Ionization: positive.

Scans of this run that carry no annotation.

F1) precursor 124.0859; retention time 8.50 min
83.0583=2
102.9541=2
107.0589=2
115.9614=2
122.0279=3
124.0861=100

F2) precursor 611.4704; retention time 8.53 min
93.0621=4
121.1069=3
137.1335=5
147.1194=3
149.1300=5
198.1370=3
203.1862=3
205.1927=21
215.1802=5
233.1868=3
255.2125=3
273.2207=5
283.2666=4
341.3149=4
385.3057=3
423.3630=100
423.4205=4
424.3635=38
425.3784=14
426.3792=7
609.4187=9
609.8903=5

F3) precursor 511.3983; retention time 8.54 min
125.0565=6
143.0831=5
149.0915=5
158.1080=7
207.1317=5
209.1192=7
211.1037=6
235.1429=6
265.1362=5
277.2140=13
293.2095=5
298.0645=5
304.8133=6
312.2992=6
383.8143=6
434.3105=7
446.3471=6
447.3047=5
494.4263=6
509.2718=5
509.3498=11
511.4002=100

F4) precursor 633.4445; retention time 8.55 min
121.0986=3
161.1350=2
173.1544=3
211.0984=15
212.0979=5
255.2152=2
266.2703=2
272.2012=3
309.2897=2
424.3645=2
425.3980=3
445.3467=5
446.3515=2
463.3597=2
464.3609=2
630.3773=3
630.4379=6
630.4847=3
630.9287=3
631.3657=2
631.4375=14
633.4496=100

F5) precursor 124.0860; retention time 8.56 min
83.0588=1
107.9496=1
124.0857=100

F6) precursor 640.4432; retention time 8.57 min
115.1093=4
173.1545=5
182.0876=3
209.0769=3
211.0943=5
214.1557=6
215.1345=5
234.2341=4
311.3052=5
313.1639=3
386.3438=3
395.3689=4
589.3673=3
619.5280=4
637.4053=6
637.4760=6
637.9567=6
638.3693=3
638.4028=5
638.4884=6
638.9346=6
640.4437=100

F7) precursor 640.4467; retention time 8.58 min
108.0858=2
115.1077=2
117.0894=3
137.1027=2
214.1592=5
227.1205=2
243.1738=5
273.1695=2
407.3725=2
411.3633=7
423.3506=2
540.1494=2
619.9808=2
637.4178=8
637.7576=2
637.9193=3
637.9637=6
638.0828=2
638.4197=6
638.4814=3
638.9135=5
640.4455=100

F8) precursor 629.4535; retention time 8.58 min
81.0294=36
115.1106=55
173.1551=95
174.1586=18
214.1559=100
233.1718=16
243.1752=21
272.1994=46
273.1944=22
312.2226=25
312.2577=19
343.2723=18
429.2751=19
485.3535=34
521.3237=29
614.0266=17
626.4139=83
626.4828=33
626.9272=30
627.3038=28
627.4109=52
627.4709=46

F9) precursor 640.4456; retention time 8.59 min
111.1146=1
175.1370=2
214.1600=1
243.1871=2
311.2888=3
320.2448=1
411.3726=2
412.3691=2
423.3604=1
636.4474=1
636.7368=2
636.9268=2
637.0765=1
637.4183=7
637.4714=5
637.9186=2
637.9515=2
638.4116=3
638.4598=6
638.5216=2
638.8959=1
640.4447=100

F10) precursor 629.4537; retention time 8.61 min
81.0285=45
115.1109=76
116.1144=23
117.0890=28
173.1519=100
174.1555=13
185.1340=78
214.1566=80
231.1963=64
233.1740=16
234.1731=20
243.1780=25
272.2013=28
272.6997=17
301.2227=13
369.2583=16
371.2346=13
487.3224=15
626.4557=38
626.9216=18
627.4261=32
627.4763=34

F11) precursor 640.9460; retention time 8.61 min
107.1010=4
137.0965=4
211.1371=4
213.1117=4
215.1580=4
283.2634=4
311.2906=5
339.3295=4
359.2371=5
411.3537=6
412.3695=4
439.3730=4
575.3119=5
637.4183=8
637.4589=6
637.9824=4
638.4227=10
638.4962=8
638.9354=5
639.3860=5
639.4255=5
640.9478=100

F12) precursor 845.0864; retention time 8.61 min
89.0564=4
184.0751=5
311.2941=3
325.2807=4
766.5111=3
779.4548=3
812.5268=3
833.5267=3
837.0197=3
841.0215=5
841.5429=16
841.8497=3
842.0510=6
842.0902=4
842.5242=12
842.6165=11
843.0610=6
843.1058=3
843.1924=3
843.4462=3
843.5836=18
845.0859=100

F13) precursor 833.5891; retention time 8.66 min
115.0721=19
117.0907=59
175.1338=27
184.0725=24
186.1231=38
214.1370=23
215.1447=75
233.1756=49
244.1657=100
273.1887=38
302.2049=26
309.2811=15
311.2952=26
829.5475=27
829.5890=21
830.0225=27
830.0618=29
830.5436=52
831.0185=41
831.5616=59
831.5995=53
833.5833=55

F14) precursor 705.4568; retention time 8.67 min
99.0856=22
111.0840=24
133.0845=24
184.0736=26
189.1064=20
199.1366=27
223.0931=20
309.2839=41
310.2849=19
311.2956=58
321.2467=20
516.6969=20
701.5079=53
701.9588=25
702.1130=23
702.4296=19
702.4973=82
702.9738=90
703.4897=100
703.6733=23
703.9506=62
705.4630=88

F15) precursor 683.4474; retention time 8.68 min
97.0615=9
113.1278=10
117.0901=13
133.0819=9
163.1497=10
171.1399=13
175.1381=9
194.1223=10
199.1295=9
307.2633=9
311.2958=18
313.3076=13
462.8676=9
573.5170=11
679.9543=22
680.4639=44
680.7665=12
680.9541=22
681.3565=9
681.4453=30
681.4880=100
683.4473=77

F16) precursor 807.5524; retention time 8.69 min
89.0638=11
125.0008=17
175.1323=12
184.0740=54
217.1087=10
283.2852=14
309.2808=19
495.3109=12
523.2698=10
714.9379=11
716.3622=10
803.5162=24
803.5663=15
803.6366=12
804.0294=23
804.5162=34
804.5854=10
805.0590=16
805.5638=31
805.6240=23
806.0291=11
807.5483=100

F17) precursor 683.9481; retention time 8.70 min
153.1262=6
171.1019=11
173.0570=7
247.0598=9
309.2778=17
311.2724=9
487.3327=7
533.3649=6
596.2911=7
613.4037=8
654.3489=7
659.7754=6
680.4576=34
680.9528=13
681.4264=22
681.4921=100
681.5667=10
681.9410=7
681.9976=7
682.1080=8
682.4258=10
683.9466=41

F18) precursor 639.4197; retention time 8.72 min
147.1172=6
154.0873=11
171.1414=13
195.0976=8
197.2154=6
221.0432=7
269.8665=6
325.2818=6
337.0933=9
397.3476=10
439.2138=6
455.3661=6
618.4498=10
619.4772=7
635.5429=6
635.9178=14
636.4101=11
636.4663=23
636.9294=8
637.0895=6
637.4545=37
639.4198=100

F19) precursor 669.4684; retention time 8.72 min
125.1341=6
148.1203=7
161.1338=6
184.0760=13
185.1369=9
301.2142=6
309.2741=7
311.2903=10
312.3062=12
411.3549=11
418.1736=6
442.3098=10
516.4553=7
551.4221=6
649.4075=7
650.4731=6
658.9534=7
665.9393=18
666.4402=21
666.9622=7
667.4416=21
669.4642=100

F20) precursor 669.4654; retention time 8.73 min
117.0874=3
199.1434=4
227.1306=5
272.2022=3
301.2094=3
311.2974=6
312.2955=3
349.2642=3
388.2823=3
401.2313=4
509.6564=3
625.3259=4
639.9248=3
665.9547=5
666.4158=5
666.4473=5
666.9312=4
666.9918=7
667.3077=3
667.4597=10
667.9255=6
669.4655=100

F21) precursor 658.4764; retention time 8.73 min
81.0325=87
89.0576=32
115.1088=53
117.0923=95
153.1315=31
171.1340=35
173.1530=42
185.1351=51
214.1550=48
243.1774=66
272.1943=63
311.2938=33
370.2611=37
411.3447=32
617.4604=38
655.2849=40
655.4272=45
655.4905=81
656.4337=70
656.5180=30
656.6476=32
658.4857=100

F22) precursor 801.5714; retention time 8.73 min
184.0772=3
219.0834=2
227.2034=3
228.2033=4
233.1791=2
283.2657=4
293.2193=2
309.2797=3
520.3545=2
788.9686=2
795.4225=2
797.5170=4
797.5729=5
798.0151=3
798.5126=6
798.6205=5
799.0168=5
799.4406=2
799.4849=3
799.5404=7
800.0463=5
801.5695=100

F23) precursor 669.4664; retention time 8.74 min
101.0956=2
125.0769=2
177.1088=2
289.2277=2
325.1266=3
330.2344=3
411.3663=2
413.2621=2
416.3811=2
640.7073=2
649.3038=2
658.4752=2
665.4174=2
666.3620=3
666.4301=9
666.5474=2
666.9973=2
667.1092=2
667.4326=9
667.5048=7
667.9184=5
669.4641=100

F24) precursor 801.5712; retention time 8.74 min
115.0702=2
184.0752=8
228.2020=3
281.2398=2
283.2640=3
308.2690=3
309.2794=6
311.2916=2
724.7964=2
733.4876=2
797.5212=6
797.5769=2
797.6152=3
798.0018=7
798.1270=2
798.5154=8
798.6006=3
799.0145=2
799.4390=3
799.5326=12
799.5881=8
801.5707=100

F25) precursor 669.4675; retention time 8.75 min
89.0572=4
116.1143=2
173.1561=3
185.1319=2
243.1726=2
277.2149=1
283.2635=2
309.2787=2
368.3881=2
395.3664=2
550.0413=2
631.4274=2
665.9380=3
666.4379=5
666.5184=2
666.5679=2
666.9885=7
667.3539=2
667.4377=8
667.8989=2
667.9622=3
669.4673=100

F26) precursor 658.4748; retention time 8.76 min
81.0303=26
115.1073=30
173.1527=88
177.1092=14
185.1339=81
214.1566=93
233.1776=14
272.1950=35
289.2338=13
310.2787=14
411.3629=100
412.3622=13
427.3014=15
429.2870=21
543.3815=13
655.4177=22
655.4842=18
655.9453=21
656.4274=28
656.4855=13
656.9191=14
658.4766=19

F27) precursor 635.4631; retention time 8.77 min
115.1122=6
127.0706=6
173.1305=5
185.1231=7
191.1041=5
211.0927=38
213.1042=6
215.1720=6
285.2022=10
293.2016=5
349.1649=5
395.3240=6
421.1664=7
465.3679=5
617.4550=28
618.4576=19
620.4605=6
632.4515=6
632.9349=13
633.4394=28
633.9456=5
635.4577=100

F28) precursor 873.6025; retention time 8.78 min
99.0789=5
283.2582=4
307.2670=5
309.2804=8
311.2911=5
321.2477=4
371.2337=6
723.9691=4
849.0712=7
869.5702=25
869.6427=10
870.0696=28
870.2333=4
870.5727=23
870.6450=6
871.0646=15
871.1171=4
871.5552=12
871.6237=48
872.0588=8
872.1000=6
873.6045=100

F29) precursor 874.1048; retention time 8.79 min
133.0887=4
199.1413=4
291.2206=4
307.2631=6
311.2989=4
434.2505=4
589.3384=4
707.4772=4
735.4780=4
743.3384=3
793.5275=4
813.1337=3
822.9765=3
869.5657=9
870.0745=22
870.5786=23
871.0070=4
871.0807=17
871.6102=45
871.9111=4
872.0941=7
874.1061=100

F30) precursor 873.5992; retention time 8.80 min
184.0685=6
307.2648=4
309.2853=4
603.4105=3
711.9194=3
789.5133=4
815.0933=3
847.5667=6
848.0588=3
869.0699=3
869.5685=47
869.9283=3
870.0683=51
870.2343=3
870.5862=19
871.0723=7
871.1125=12
871.5053=6
871.6109=67
872.0087=5
872.0607=7
873.6023=100

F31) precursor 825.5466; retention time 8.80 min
101.0642=7
160.1150=6
184.0764=46
207.1274=12
209.1126=7
265.1597=6
283.2633=11
309.2784=16
425.3176=7
524.3681=7
696.9258=6
821.4650=7
821.5212=18
821.6112=8
822.0464=12
822.5515=27
822.6364=6
823.0311=13
823.5321=32
823.6739=8
824.0411=17
825.5452=100

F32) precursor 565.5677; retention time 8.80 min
108.0850=15
121.0660=10
166.1368=11
281.2939=14
282.2466=8
282.2803=100
283.2839=22
299.3031=22
300.3084=13
309.3260=10
310.3101=97
311.2946=9
311.3170=12
312.3210=8
327.3395=9
328.3362=11
357.2653=10
391.2638=7
562.3542=8
563.3783=19
563.4276=8
565.5688=99

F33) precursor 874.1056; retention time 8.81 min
89.0589=5
149.0921=3
173.1143=3
184.0742=6
197.1174=3
309.2754=6
726.0212=3
789.5284=5
791.0478=7
848.0565=4
869.5686=7
869.6376=3
870.0769=17
870.5751=30
871.0877=8
871.1277=13
871.6107=17
871.7729=3
872.0987=3
872.1383=5
872.5981=32
874.1058=100

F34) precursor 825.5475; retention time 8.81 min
89.0584=8
101.0579=9
117.0892=7
184.0729=51
217.1389=7
236.1469=8
309.2792=9
311.2871=15
322.2064=7
737.9986=8
805.5403=9
821.5322=17
821.6006=16
822.0164=13
822.5390=20
822.6613=17
823.0507=18
823.5302=36
823.5735=33
823.6317=16
823.8508=10
825.5437=100

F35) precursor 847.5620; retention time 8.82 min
145.1014=5
171.1420=7
175.1365=9
195.1554=5
233.1785=9
234.1870=5
307.2635=10
309.2820=8
311.2914=9
587.3631=5
760.5148=6
768.5132=6
843.5945=8
844.0372=12
844.5471=10
844.6057=13
845.0468=10
845.0985=8
845.4983=9
845.5856=29
846.0538=13
847.5615=100

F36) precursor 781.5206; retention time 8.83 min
89.0585=7
199.1323=6
219.1227=9
254.1870=7
283.2621=12
307.2669=11
309.2812=30
310.2817=9
379.2401=6
576.0285=8
777.6016=7
777.6714=7
778.0287=7
778.3983=6
778.5160=12
778.6035=14
779.0444=14
779.4926=17
779.5370=19
779.5905=11
780.0100=37
781.5204=100

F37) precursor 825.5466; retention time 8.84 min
101.0579=6
184.0751=12
279.2349=7
283.2628=9
294.1889=9
307.2621=10
309.2849=14
541.3676=6
659.3418=5
737.4854=6
745.0119=6
803.4927=7
814.0799=5
821.5370=11
822.0381=9
822.0807=7
822.5161=8
822.6094=6
823.0587=8
823.5734=27
823.8408=7
825.5489=100

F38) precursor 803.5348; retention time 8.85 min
121.0994=6
184.0711=10
215.1266=6
307.2648=6
309.2791=21
364.2686=7
387.1900=6
388.2062=6
517.2756=5
722.4992=7
761.0740=6
773.0009=6
799.0319=7
799.5449=12
800.0298=9
800.5179=16
800.6163=9
801.0444=17
801.5570=47
801.6800=11
801.7706=5
803.5338=100

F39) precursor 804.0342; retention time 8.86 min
184.0733=15
199.1327=5
263.2353=7
283.2625=5
307.2581=12
309.2754=22
310.2799=8
323.2615=11
387.2006=5
643.4191=6
800.0295=10
800.4958=9
800.5448=11
801.0477=17
801.1878=6
801.4476=6
801.5192=19
801.5634=23
801.7006=10
802.0554=10
802.5304=31
804.0360=100

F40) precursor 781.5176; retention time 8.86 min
177.1055=5
179.1119=5
271.1570=6
285.0097=5
307.2640=11
309.2812=15
311.2926=5
375.9327=5
531.3704=5
569.3063=5
749.4406=5
761.5463=5
762.9655=4
778.5151=18
778.5670=12
778.8298=6
779.0573=5
779.2481=8
779.5447=19
779.5883=21
779.9977=11
781.5175=100

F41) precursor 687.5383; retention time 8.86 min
115.1099=6
133.0840=4
141.0419=4
167.1053=3
175.1502=4
197.0717=4
214.1533=9
217.1027=3
238.0871=3
254.1774=4
260.1791=3
272.1996=3
307.2624=4
309.2724=9
311.2982=5
682.3348=4
685.3594=5
685.4373=6
685.4904=20
685.5286=35
685.9523=4
687.5381=100

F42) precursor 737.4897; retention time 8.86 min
262.2562=19
299.0402=8
307.2598=9
309.2784=33
311.2942=8
323.2575=7
355.0661=7
486.3510=7
525.3071=6
562.5146=11
646.4195=6
695.4600=7
724.5720=11
733.5716=8
734.0025=7
734.4799=14
734.9741=11
735.0122=12
735.4850=29
735.5264=15
735.9748=25
737.4901=100

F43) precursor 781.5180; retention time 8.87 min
117.0939=4
171.1163=3
263.2398=6
283.2676=10
307.2640=11
309.2812=16
323.2584=4
423.2910=4
762.5261=3
777.5016=8
777.5607=8
777.9766=4
778.0225=4
778.4891=9
778.5280=14
778.6020=5
779.0269=9
779.5339=15
779.6863=4
779.8658=3
780.0136=9
781.5188=100

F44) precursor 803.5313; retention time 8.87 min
183.1411=4
184.0717=10
209.1623=5
249.1646=4
307.2693=11
309.2803=24
323.2536=11
387.2013=5
596.3287=9
724.4795=4
783.5408=5
792.0303=4
799.5094=8
800.0267=8
800.4616=5
800.5099=8
800.5474=12
800.5975=7
801.0434=13
801.5518=21
802.0309=13
803.5343=100

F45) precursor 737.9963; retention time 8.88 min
89.0611=9
109.1027=9
147.1156=7
262.2518=9
307.2615=23
308.2818=12
309.2772=13
544.4837=6
562.5361=6
719.6165=6
720.1402=6
724.5759=21
734.3423=9
734.4688=12
734.9720=7
735.0041=12
735.1313=6
735.4698=30
735.5411=11
735.9633=31
736.4882=43
737.9907=100

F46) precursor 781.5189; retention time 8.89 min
171.1273=4
184.0766=7
245.2200=4
291.2267=4
307.2657=7
309.2782=13
310.2843=8
495.6876=3
656.3534=3
675.7542=5
696.9517=5
702.4512=4
762.0123=5
777.5031=8
777.9982=8
778.0532=5
778.4946=12
779.0029=10
779.0360=9
779.5051=20
780.0149=10
781.5172=100

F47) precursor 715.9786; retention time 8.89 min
149.0942=6
166.1252=6
304.1636=6
307.2620=22
309.2825=21
310.2822=8
311.2887=14
506.3281=6
575.4828=6
682.4808=6
695.4885=12
696.2032=7
708.1306=6
712.4448=7
713.2963=7
713.4656=39
713.7759=11
713.9749=27
714.1226=7
714.3376=6
714.4691=31
715.9786=100

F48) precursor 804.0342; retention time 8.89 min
133.0859=4
184.0747=14
251.1692=6
256.1996=4
307.2719=5
309.2776=18
323.2537=19
498.3972=4
659.4205=6
723.9811=6
757.7702=5
760.0088=6
785.5385=5
800.0353=5
800.5041=14
800.8345=5
801.0329=19
801.5387=28
801.5979=10
802.0131=8
802.5216=53
804.0295=100

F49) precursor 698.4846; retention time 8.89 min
109.1017=11
115.1120=5
125.0943=5
168.1206=4
173.1297=5
220.1218=5
239.0865=6
309.2833=5
325.7238=5
330.2217=5
341.2405=7
450.2355=4
525.3189=4
612.2795=5
694.9445=7
695.3651=6
695.4554=14
695.9776=10
696.4648=16
696.5077=11
696.9635=7
698.4912=100

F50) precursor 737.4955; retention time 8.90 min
89.0582=3
95.0836=3
133.0859=3
263.2317=2
307.2635=15
309.2807=13
310.2891=4
311.2864=4
323.2526=2
425.3922=2
429.2839=2
691.9565=3
700.4108=2
717.4912=8
733.9840=4
734.4854=9
734.6013=2
735.0058=5
735.4732=11
735.5561=4
735.9774=3
737.4906=100

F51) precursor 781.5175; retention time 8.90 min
81.0683=2
133.0847=5
177.1095=3
293.1909=3
307.2643=9
309.2736=15
310.2820=3
311.2929=3
323.2431=3
496.3347=3
576.8746=3
766.3233=2
777.5215=3
777.5849=4
778.0225=3
778.5120=6
778.9932=3
779.0234=5
779.4300=3
779.4832=3
779.5639=12
781.5204=100

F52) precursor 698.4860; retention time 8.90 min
89.0593=4
111.1153=3
177.0869=6
199.2103=4
214.1512=4
283.2639=4
309.2809=8
312.2906=4
401.2872=4
466.8297=3
567.3455=4
568.3078=3
625.2311=5
694.9741=5
695.4513=7
695.4882=9
695.9990=9
696.4253=4
696.5220=8
696.9304=4
696.9593=5
698.4879=100

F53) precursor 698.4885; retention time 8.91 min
117.0905=2
182.1078=3
214.1528=4
217.1560=2
243.1748=3
272.6972=2
283.2609=3
309.2885=5
351.2423=2
369.2272=2
385.1779=2
636.2306=2
694.4715=3
694.9713=3
695.0927=2
695.4421=3
695.5368=4
696.0024=6
696.4688=6
696.5178=8
696.9537=4
698.4880=100

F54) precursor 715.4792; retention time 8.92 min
97.1026=5
117.0903=9
119.0835=4
133.0881=4
134.0880=4
209.1507=5
265.2516=6
307.2626=11
308.2430=4
309.2766=14
338.2037=4
643.3637=4
670.0836=4
696.4843=4
711.9947=4
712.4276=4
712.7860=4
713.4628=10
713.5059=17
713.5513=13
713.9508=4
715.4790=100

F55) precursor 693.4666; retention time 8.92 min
115.1083=6
173.1504=6
177.1110=7
197.1611=6
243.1742=6
289.2216=5
307.2654=7
309.2768=20
311.2198=7
311.2920=10
380.2339=5
381.2452=6
414.3033=5
427.3048=5
569.3036=5
671.8079=7
690.4835=22
690.9542=8
691.4561=19
691.5114=7
691.9545=12
693.4599=100

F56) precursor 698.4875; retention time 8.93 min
81.0295=1
95.0830=2
173.1505=3
185.1406=1
227.1661=2
243.1793=3
272.1948=2
307.2625=6
309.2785=8
310.2834=3
681.5334=3
682.9915=1
694.9512=1
695.3989=3
695.4629=5
695.5398=2
695.9733=3
696.0143=3
696.3696=1
696.4930=5
696.9661=3
698.4890=100

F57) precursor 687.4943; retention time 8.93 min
81.0286=29
115.1105=52
117.0935=49
165.1215=15
173.1546=52
185.1338=53
214.1550=100
231.1973=22
243.1749=49
272.2071=21
272.6979=24
301.2105=13
301.7180=23
307.2639=41
309.2820=24
371.2502=16
602.4206=14
627.5135=16
684.4846=25
684.9570=17
685.4437=42
685.5077=30

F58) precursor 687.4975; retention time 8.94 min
81.0290=30
101.0924=11
115.1110=45
116.1133=9
117.0928=18
173.1523=49
185.1341=62
214.1542=100
231.1995=28
233.1770=9
243.1791=13
265.2524=9
272.1962=38
289.2324=13
301.2204=20
307.2542=15
309.2743=23
429.2835=16
684.9742=12
685.4380=18
685.4944=12
687.4894=20

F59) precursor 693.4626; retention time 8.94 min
81.0320=8
162.1396=7
173.1457=5
214.1578=6
227.1261=5
257.2342=5
268.1583=5
283.2652=8
307.2509=13
309.2766=16
310.2830=7
367.3611=8
523.1674=6
653.3936=5
673.3688=5
673.4747=6
690.4555=6
690.9714=6
691.3283=6
691.4557=30
691.9608=14
693.4684=100

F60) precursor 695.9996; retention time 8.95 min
83.0854=5
116.1134=5
117.0835=4
173.1578=6
257.0995=4
275.1158=6
307.2651=18
309.2804=10
313.2000=4
367.3610=7
505.2961=4
506.3571=4
688.0063=6
691.9552=4
692.4620=14
692.9590=6
693.3632=4
693.4686=100
693.9714=77
694.0513=5
694.4649=47
696.0082=12

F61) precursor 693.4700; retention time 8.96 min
157.1231=2
214.1556=3
227.1344=2
263.2391=4
307.2661=7
309.2805=15
310.2892=2
311.2996=2
367.3642=3
368.3607=2
513.8065=2
608.9581=2
609.7405=2
629.4228=4
673.4760=4
687.4995=4
689.9706=3
690.4608=5
690.9980=3
691.4841=11
691.5758=2
693.4664=100

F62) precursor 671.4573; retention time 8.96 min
83.0862=8
85.0659=7
95.0860=6
126.0600=7
157.1164=6
224.1717=6
263.1248=6
275.1234=6
283.2688=7
309.2813=16
432.2686=6
471.3070=7
505.3991=7
624.3870=6
668.4049=8
668.4659=15
668.9352=8
669.4319=10
669.4673=13
669.5278=16
669.9437=6
671.4600=100

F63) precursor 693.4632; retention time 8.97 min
125.0956=3
127.1143=2
133.0919=3
207.1596=2
264.2450=2
265.2526=3
272.2007=4
307.2626=13
309.2768=17
311.2899=3
323.2621=3
323.2879=3
367.2005=3
400.7669=2
480.2886=3
687.5097=3
690.9821=9
691.4520=8
691.4911=8
691.9615=6
693.4678=100
